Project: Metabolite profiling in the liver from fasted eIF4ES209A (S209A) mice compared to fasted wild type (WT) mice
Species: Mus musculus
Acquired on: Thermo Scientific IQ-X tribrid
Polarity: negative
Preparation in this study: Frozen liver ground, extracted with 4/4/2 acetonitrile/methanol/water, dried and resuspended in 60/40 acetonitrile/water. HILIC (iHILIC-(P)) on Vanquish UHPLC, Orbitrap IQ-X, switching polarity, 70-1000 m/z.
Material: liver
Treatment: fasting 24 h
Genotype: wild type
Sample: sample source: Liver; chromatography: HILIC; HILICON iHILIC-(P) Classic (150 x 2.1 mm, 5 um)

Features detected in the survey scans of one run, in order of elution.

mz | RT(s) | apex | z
233.030 | 384 | 2.1e4 | -
437.087 | 384 | 1.7e4 | -
152.535 | 384 | 1.5e4 | -
136.007 | 384 | 1.2e4 | -
70.030 | 384 | 1.2e4 | -
185.032 | 384 | 1.1e4 | -
166.018 | 384 | 9.0e3 | -
995.237 | 384 | 9.0e3 | -
507.159 | 384 | 8.6e3 | -
87.009 | 386 | 1.1e5 | 1
97.004 | 386 | 8.6e4 | -
114.031 | 386 | 6.8e4 | -
116.929 | 386 | 5.1e4 | -
368.125 | 386 | 4.4e4 | -
78.959 | 386 | 2.8e4 | -
306.077 | 386 | 2.5e4 | -
179.019 | 386 | 2.1e4 | -
219.175 | 386 | 1.9e4 | -
140.010 | 386 | 1.8e4 | -
254.015 | 386 | 1.7e4 | -
158.034 | 386 | 1.2e4 | -
152.996 | 386 | 1.2e4 | -
171.006 | 386 | 1.1e4 | -
179.056 | 387 | 1.6e5 | -
245.114 | 387 | 9.4e4 | 1
96.009 | 387 | 4.3e4 | -
945.255 | 387 | 4.0e4 | 1
103.999 | 387 | 2.5e4 | -
238.093 | 387 | 2.3e4 | -
175.025 | 387 | 1.8e4 | -
112.052 | 387 | 1.6e4 | -
206.031 | 387 | 1.5e4 | -
135.045 | 387 | 1.3e4 | -
86.037 | 387 | 1.1e4 | -
232.094 | 387 | 1.1e4 | -
248.060 | 387 | 1.0e4 | -
272.054 | 387 | 1.0e4 | -
259.130 | 387 | 9.5e3 | -
123.902 | 389 | 1.6e5 | -
256.050 | 389 | 1.4e5 | 1
142.999 | 389 | 7.0e4 | -
191.067 | 389 | 6.9e4 | -
116.035 | 389 | 6.5e4 | -
305.081 | 389 | 5.2e4 | -
318.142 | 389 | 4.7e4 | -
159.078 | 389 | 3.7e4 | -
242.034 | 389 | 3.5e4 | -
545.167 | 389 | 3.4e4 | 1
239.140 | 389 | 3.3e4 | 1
187.061 | 389 | 3.3e4 | -
640.352 | 389 | 2.7e4 | -
114.936 | 389 | 2.7e4 | -
316.097 | 389 | 2.4e4 | -
330.156 | 389 | 1.9e4 | -
341.172 | 389 | 1.2e4 | -
175.061 | 389 | 1.2e4 | -
93.019 | 389 | 1.1e4 | -
122.072 | 389 | 8.7e3 | -
111.082 | 389 | 8.6e3 | -
224.166 | 391 | 5.0e4 | -
130.051 | 391 | 4.3e4 | -
131.046 | 391 | 4.3e4 | -
327.160 | 391 | 2.0e4 | -
160.098 | 392 | 1.4e5 | 1
83.014 | 392 | 1.2e5 | 1
544.309 | 392 | 3.1e4 | -
178.108 | 392 | 2.5e4 | -
225.038 | 392 | 2.4e4 | -
141.017 | 392 | 2.4e4 | -
206.103 | 392 | 2.0e4 | -
584.340 | 392 | 1.6e4 | -
164.039 | 392 | 1.5e4 | -
204.088 | 392 | 1.2e4 | -
97.029 | 392 | 9.5e3 | -
101.026 | 394 | 4.4e4 | -
220.119 | 394 | 4.1e4 | -
101.027 | 394 | 3.8e4 | -
116.960 | 394 | 1.9e4 | -
101.028 | 394 | 1.3e4 | -
92.022 | 395 | 1.8e4 | -
356.156 | 395 | 1.8e4 | -
552.214 | 397 | 6.7e4 | 1
332.171 | 397 | 5.9e4 | 1
171.066 | 397 | 5.5e4 | -
189.077 | 397 | 4.7e4 | 1
74.991 | 397 | 4.0e4 | -
159.030 | 397 | 3.0e4 | -
76.970 | 397 | 3.0e4 | -
158.118 | 397 | 2.3e4 | -
84.009 | 397 | 2.3e4 | -
195.772 | 397 | 1.8e4 | -
194.333 | 397 | 1.6e4 | -
196.063 | 397 | 1.3e4 | -
210.044 | 397 | 1.0e4 | -
413.091 | 398 | 1.2e5 | 1
217.033 | 398 | 6.1e4 | 1
103.059 | 398 | 3.8e4 | 1
429.065 | 398 | 2.5e4 | -
406.139 | 398 | 2.4e4 | 1
203.092 | 398 | 1.8e4 | -
141.019 | 398 | 1.8e4 | -
233.007 | 398 | 1.4e4 | -
550.235 | 398 | 1.2e4 | -
92.025 | 398 | 1.1e4 | -
399.095 | 400 | 1.2e5 | 1
115.015 | 400 | 2.2e4 | -
272.096 | 400 | 1.6e4 | -
433.066 | 400 | 9.3e3 | -
181.072 | 401 | 1.5e5 | 1
131.035 | 401 | 1.1e5 | 1
378.152 | 401 | 4.0e4 | 1
398.099 | 401 | 3.1e4 | -
158.020 | 401 | 1.1e4 | -
121.029 | 403 | 1.4e5 | -
274.129 | 403 | 6.0e4 | 1
127.051 | 403 | 2.6e4 | -
369.099 | 404 | 6.2e4 | 1
307.115 | 404 | 1.1e4 | -
134.895 | 406 | 2.1e4 | -
203.056 | 406 | 1.8e4 | -
363.079 | 406 | 1.5e4 | -
265.093 | 406 | 1.2e4 | -
93.019 | 406 | 9.2e3 | -
116.072 | 407 | 1.6e5 | 1
130.051 | 407 | 1.5e5 | 1
96.970 | 407 | 1.4e5 | -
173.093 | 407 | 7.6e4 | -
130.087 | 407 | 6.6e4 | -
121.041 | 407 | 6.5e4 | 1
91.030 | 407 | 6.1e4 | -
387.078 | 407 | 4.7e4 | 1
127.076 | 407 | 3.6e4 | -
100.986 | 407 | 3.3e4 | -
178.072 | 407 | 3.1e4 | -
105.936 | 407 | 2.5e4 | -
245.114 | 407 | 2.4e4 | -
303.120 | 407 | 2.2e4 | -
199.001 | 407 | 2.2e4 | -
86.025 | 407 | 1.8e4 | -
206.103 | 407 | 1.7e4 | -
383.100 | 407 | 1.6e4 | -
166.975 | 407 | 1.5e4 | -
260.114 | 407 | 1.1e4 | -
337.125 | 407 | 1.1e4 | -
211.001 | 407 | 1.0e4 | -
273.109 | 407 | 9.7e3 | -
122.033 | 407 | 9.5e3 | -
531.151 | 407 | 8.9e3 | -
244.130 | 407 | 8.8e3 | -
173.540 | 409 | 1.3e5 | 2
160.061 | 409 | 7.3e4 | 1
152.535 | 409 | 4.2e4 | -
116.960 | 409 | 2.4e4 | -
369.085 | 409 | 1.5e4 | -
213.017 | 409 | 1.1e4 | -
170.046 | 409 | 9.3e3 | -
165.044 | 409 | 9.2e3 | -
169.087 | 409 | 9.0e3 | -
187.061 | 410 | 2.1e4 | -
290.088 | 410 | 1.8e4 | -
95.025 | 410 | 1.6e4 | -
370.069 | 410 | 1.2e4 | -
140.072 | 412 | 5.9e4 | 1
173.009 | 412 | 4.2e4 | -
332.045 | 412 | 3.3e4 | 1
184.061 | 412 | 2.7e4 | -
254.015 | 412 | 1.9e4 | -
696.144 | 412 | 1.7e4 | 1
189.040 | 412 | 1.6e4 | -
159.542 | 412 | 1.4e4 | -
193.072 | 412 | 1.2e4 | -
107.934 | 412 | 1.1e4 | -
115.051 | 412 | 1.1e4 | -
135.971 | 412 | 1.1e4 | -
244.167 | 412 | 1.1e4 | -
208.986 | 412 | 1.0e4 | -
263.071 | 412 | 9.5e3 | -
216.051 | 412 | 9.4e3 | -
97.041 | 412 | 8.7e3 | -
99.009 | 413 | 7.7e4 | 1
226.996 | 413 | 7.0e4 | 1
127.897 | 413 | 4.2e4 | -
145.014 | 413 | 2.6e4 | -
209.030 | 413 | 2.3e4 | -
146.046 | 413 | 2.2e4 | -
142.999 | 413 | 2.1e4 | -
259.105 | 413 | 1.7e4 | -
154.062 | 413 | 1.7e4 | -
341.073 | 413 | 1.7e4 | -
206.031 | 413 | 1.1e4 | -
175.061 | 413 | 1.1e4 | -
114.936 | 415 | 7.2e4 | -
116.934 | 415 | 3.4e4 | -
215.033 | 415 | 2.9e4 | -
272.045 | 415 | 2.2e4 | -
170.997 | 415 | 1.4e4 | -
294.029 | 415 | 1.1e4 | -
321.049 | 415 | 1.1e4 | -
71.014 | 416 | 1.2e5 | -
175.032 | 416 | 1.1e5 | -
